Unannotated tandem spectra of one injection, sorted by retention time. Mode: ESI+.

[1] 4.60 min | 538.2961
538.2958 100
535.7944 15
535.2968 10
177.1105 6
133.0868 10

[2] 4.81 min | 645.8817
188.1001 65
177.1123 95
144.0788 79
133.0855 100

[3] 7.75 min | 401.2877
401.2870 100
297.2974 22
296.2951 92

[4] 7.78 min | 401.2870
401.2861 59
399.1791 7
297.2967 21
296.2944 100

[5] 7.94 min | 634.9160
333.1895 67
289.1606 34
232.1266 40
188.1027 52
177.1133 100
144.0795 57
133.0853 97

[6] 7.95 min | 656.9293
333.1820 44
289.1629 75
265.1612 43
221.1380 50
177.1126 59
166.0903 100
144.0760 68
133.0859 47

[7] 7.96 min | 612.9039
333.1883 60
289.1613 32
265.1603 30
188.1013 37
177.1109 100
166.0883 50
155.0966 51
144.0750 80
133.0864 72

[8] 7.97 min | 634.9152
289.1586 33
221.1353 35
177.1145 49
166.0880 63
144.0773 63
133.0858 100

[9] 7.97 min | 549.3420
549.3430 100
547.3708 4
177.1131 7
144.0743 12
133.0858 7

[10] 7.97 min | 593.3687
593.3669 100
591.4125 3
419.2191 3
377.2146 2
333.1839 4
289.1624 3
221.1406 3
210.1173 3
177.1140 4
166.0886 8
144.0775 4
133.0849 3
124.0775 3

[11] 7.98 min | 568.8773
333.1845 53
289.1610 40
177.1117 54
166.0862 35
144.0776 55
133.0859 100
102.0646 32

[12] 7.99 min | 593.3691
593.3689 100
591.4063 5
590.8588 5
289.1595 5
188.1003 4
177.1114 6
166.0884 3
144.0762 5
133.0850 4

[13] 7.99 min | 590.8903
221.1382 43
188.1032 87
177.1108 55
166.0895 56
144.0786 100
133.0844 75

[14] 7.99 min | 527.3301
527.3283 100
525.2373 7
524.8183 8
446.2865 3
289.1602 5
177.1149 11
166.0905 4
144.0749 4
133.0860 7
124.0776 3

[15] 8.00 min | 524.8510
401.2617 18
375.1979 16
333.1856 35
221.1406 15
184.0737 100
177.1123 62
144.0748 28
133.0862 46
124.0820 20

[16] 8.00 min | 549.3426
549.3415 100
547.3678 3
547.3285 5
546.8364 4
421.2412 3
289.1604 3
188.1060 5
177.1116 7
144.0765 5
133.0851 5
102.0648 3

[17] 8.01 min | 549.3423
549.3422 100
547.3768 5
546.8291 6
546.3588 5
375.2000 3
333.1895 4
289.1659 8
177.1155 5
166.0880 5
144.0774 3
133.0855 9

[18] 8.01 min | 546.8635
177.1120 100
166.0879 50
144.0755 89
133.0858 80

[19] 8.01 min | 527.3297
527.3268 100
525.3202 3
525.2401 8
524.3290 4
333.1931 3
221.1389 8
177.1108 8
166.0880 6
144.0777 5
133.0869 4
124.0844 4
102.0684 4

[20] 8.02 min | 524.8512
445.2824 53
377.2028 44
334.1873 37
289.1621 51
233.0786 38
184.0709 74
177.1112 77
166.0880 52
144.0770 74
133.0863 100
125.0710 33

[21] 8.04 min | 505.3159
505.3146 100
503.3558 10
502.8054 6
502.3124 6
437.1516 5
429.3170 43
419.1366 5
333.1923 8
188.0982 5
166.0886 7
133.0862 9

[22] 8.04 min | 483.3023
483.3030 100
481.2696 4
480.8006 4
480.2915 6
333.1863 7
289.1567 4
177.1116 7
166.0884 6
144.0752 8
133.0836 5

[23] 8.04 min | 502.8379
407.3387 68
377.2028 34
289.1604 41
177.1124 88
166.0885 31
144.0770 61
133.0835 100

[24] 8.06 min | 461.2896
461.2878 100
459.3258 16
458.7827 6
385.2871 6
269.2969 7
268.2971 8
166.0900 6

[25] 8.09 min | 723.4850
723.4843 100

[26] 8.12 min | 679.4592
679.4595 100
678.3691 1

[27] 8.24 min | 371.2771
371.2767 100
354.3373 2
311.3141 4
310.3105 26

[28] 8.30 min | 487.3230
487.3238 100
485.3460 13
383.1519 5

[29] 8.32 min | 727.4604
727.5835 3
727.4609 100

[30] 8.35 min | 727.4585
727.4584 100

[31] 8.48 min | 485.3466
485.3413 100
247.2067 29

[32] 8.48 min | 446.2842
446.2838 100
444.3345 22
443.3329 22
443.2725 8
333.1823 9

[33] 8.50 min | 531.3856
531.3848 100
529.3684 15

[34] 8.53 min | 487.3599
487.3590 100
485.3447 14

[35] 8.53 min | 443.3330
443.3329 100
441.3186 12
121.0632 4

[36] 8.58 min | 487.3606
487.3596 100
485.3376 11

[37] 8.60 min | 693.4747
693.4750 100

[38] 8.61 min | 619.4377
619.4396 100

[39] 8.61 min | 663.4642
663.4639 100
661.4592 2
184.0721 2

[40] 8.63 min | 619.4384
619.4379 100

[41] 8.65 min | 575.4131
575.4132 100

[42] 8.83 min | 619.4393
619.4396 100

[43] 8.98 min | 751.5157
751.5162 100

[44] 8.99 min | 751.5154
751.5152 100

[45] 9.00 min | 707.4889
707.4921 100

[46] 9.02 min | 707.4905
707.4896 100
707.3503 1

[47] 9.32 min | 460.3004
460.2984 100
457.2952 9
177.1117 16
133.0842 10

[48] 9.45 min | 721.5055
721.5073 100
133.0871 3

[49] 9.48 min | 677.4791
677.4818 100
283.2613 1

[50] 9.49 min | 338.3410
336.2516 50
225.1309 22
224.1282 100
195.0894 11
152.1076 14
150.0903 7

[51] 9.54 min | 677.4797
677.4800 100
133.0845 3

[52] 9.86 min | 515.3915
515.3917 100

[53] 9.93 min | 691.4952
691.4949 100

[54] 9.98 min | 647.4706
647.4705 100

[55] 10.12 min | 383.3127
383.3121 100
368.3873 27
350.3764 7
338.3775 16

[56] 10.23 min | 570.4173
570.4044 29
569.4017 100

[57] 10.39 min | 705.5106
705.5102 100

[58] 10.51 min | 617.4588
617.4592 100
615.4393 5

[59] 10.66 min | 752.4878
752.4863 100
421.2343 4
377.2082 8
333.1866 4
221.1411 4
188.1018 5
177.1121 8
166.0895 7
144.0755 9
133.0872 10

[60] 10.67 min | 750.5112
421.2391 28
419.2207 37
377.2062 26
333.1906 27
289.1628 29
210.1151 39
188.1027 25
178.1168 30
177.1111 95
166.0886 71
144.0759 53
133.0862 100

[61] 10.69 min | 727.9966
701.3961 29
499.3549 22
421.2386 34
377.2088 23
333.1843 26
265.1601 27
221.1374 65
210.1130 41
188.1015 42
178.1167 27
177.1117 71
166.0920 62
144.0772 80
133.0859 100

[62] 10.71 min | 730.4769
730.4761 100
728.4857 5
471.3257 4
378.2189 4
333.1858 7
188.1058 4
177.1112 4
166.0870 10
144.0759 10
133.0843 6

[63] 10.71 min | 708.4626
708.4614 100
421.2401 3
419.2214 3
377.2114 3
314.2455 3
221.1351 4
210.1143 5
177.1133 5
166.0886 3
144.0760 5
134.0894 4
133.0883 9

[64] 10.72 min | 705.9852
421.2452 23
419.2274 20
377.2158 42
265.1690 29
232.1272 28
221.1372 35
210.1165 25
188.1024 43
177.1110 100
166.0882 44
144.0757 92
133.0864 54
122.0687 21
117.0957 24

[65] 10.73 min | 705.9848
485.3542 26
377.2149 45
336.2481 23
334.1915 26
333.1861 26
309.1881 22
221.1391 29
188.1027 22
178.1131 25
177.1103 76
166.0892 66
144.0751 70
133.0857 100
131.0669 24

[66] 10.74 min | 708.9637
708.9633 100
421.2301 8
377.2139 6
177.1115 6
144.0779 4
133.0865 7

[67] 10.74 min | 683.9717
683.9634 21
377.2109 21
333.1895 31
221.1381 21
188.1029 27
177.1128 100
166.0883 60
144.0760 48
133.0859 68

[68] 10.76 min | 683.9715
513.3790 22
465.2576 21
421.2394 32
377.2094 50
333.1892 31
210.1140 44
199.0922 24
188.1027 37
177.1110 92
166.0910 76
144.0766 72
134.0905 21
133.0876 100
124.0832 22

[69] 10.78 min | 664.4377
664.4358 100
657.3594 2
499.3665 2
483.3689 2
463.2509 2
421.2428 2
377.2147 2
254.1408 2
221.1364 2
210.1138 2
177.1120 4
166.0891 6
144.0748 6
133.0859 7

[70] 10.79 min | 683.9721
419.2301 52
377.2169 45
232.1296 48
221.1343 48
188.1013 47
178.1188 47
177.1134 66
166.0886 100
144.0758 72
133.0825 68

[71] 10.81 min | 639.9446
613.3361 22
421.2386 20
377.2137 29
333.1852 27
331.1755 20
222.1383 20
221.1357 32
210.1147 28
188.1014 29
178.1156 24
177.1119 94
166.0886 56
144.0759 50
133.0846 100

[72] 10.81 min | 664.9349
664.9369 100
333.1873 5
188.1014 8
177.1128 9
166.0896 6
133.0861 5

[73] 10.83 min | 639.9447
613.3395 24
479.2439 17
421.2390 18
377.2138 29
333.1910 20
254.1414 16
221.1366 22
188.1014 25
177.1121 89
166.0916 27
155.0994 16
144.0756 37
133.0851 100
117.0930 17

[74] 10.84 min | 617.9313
615.4388 57
613.3317 36
435.2053 22
421.2384 33
419.2237 26
377.2148 23
333.1870 22
265.1679 22
221.1330 30
188.1020 35
177.1119 100
166.0861 62
144.0762 84
133.0855 60

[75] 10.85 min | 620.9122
620.9093 100
485.3674 3
469.3531 4
421.2383 3
333.1841 3
287.1486 3
199.0913 3
188.0997 5
177.1083 6
166.0876 5
144.0766 6
133.0854 13

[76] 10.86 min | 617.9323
615.4404 48
569.3188 20
525.2845 19
469.3432 17
419.2313 22
377.2155 35
333.1886 25
221.1389 33
210.1142 21
177.1115 61
166.0885 66
155.0963 19
144.0771 40
133.0858 100

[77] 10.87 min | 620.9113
620.9124 100
614.3370 4
421.2398 8
377.2141 4
376.2096 4
333.1923 4
221.1382 3
188.1027 4
177.1108 6
166.0876 5
144.0776 8
134.0905 3
133.0875 4

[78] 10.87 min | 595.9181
569.3144 33
421.2339 62
377.2122 32
333.1931 40
289.1634 30
221.1357 46
210.1186 25
195.1262 25
188.1010 26
177.1117 100
166.0890 60
144.0760 43
133.0868 49
102.0639 44

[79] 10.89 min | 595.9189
529.3693 29
485.3449 27
471.3268 22
421.2397 34
419.2255 21
377.2078 20
333.1903 41
232.1267 33
221.1349 32
178.1155 23
177.1111 51
166.0877 67
144.0755 88
133.0866 100

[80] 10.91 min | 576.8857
576.8875 100
569.3069 9
177.1107 23
144.0749 9

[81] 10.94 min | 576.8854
576.8856 100
569.3152 9
177.1140 12

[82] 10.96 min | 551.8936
525.2909 30
513.3625 27
465.2662 22
422.2359 23
385.2509 28
378.2337 23
377.2113 39
333.1834 25
221.1377 34
177.1133 100
144.0747 39
133.0859 78
131.0685 26
102.0690 24

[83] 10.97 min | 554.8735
554.8712 100
525.2836 8
188.1035 7
177.1124 6
166.0920 8
144.0772 11

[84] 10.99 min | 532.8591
532.8597 100
481.2616 13
178.1086 14
133.0850 15

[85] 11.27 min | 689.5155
689.5157 100
687.4991 5

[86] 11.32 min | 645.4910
645.4915 100
643.4733 15

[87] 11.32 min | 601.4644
601.4645 100

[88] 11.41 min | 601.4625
601.4617 52
599.4465 100

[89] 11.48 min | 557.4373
557.4367 64
555.4221 100

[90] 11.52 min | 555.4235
555.4208 100
250.2480 4

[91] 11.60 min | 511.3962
511.3967 100

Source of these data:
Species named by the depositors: Homo sapiens
Mass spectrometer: maXis
Material: child mattress dust
Health: no asthma
Study: Mattress Dust
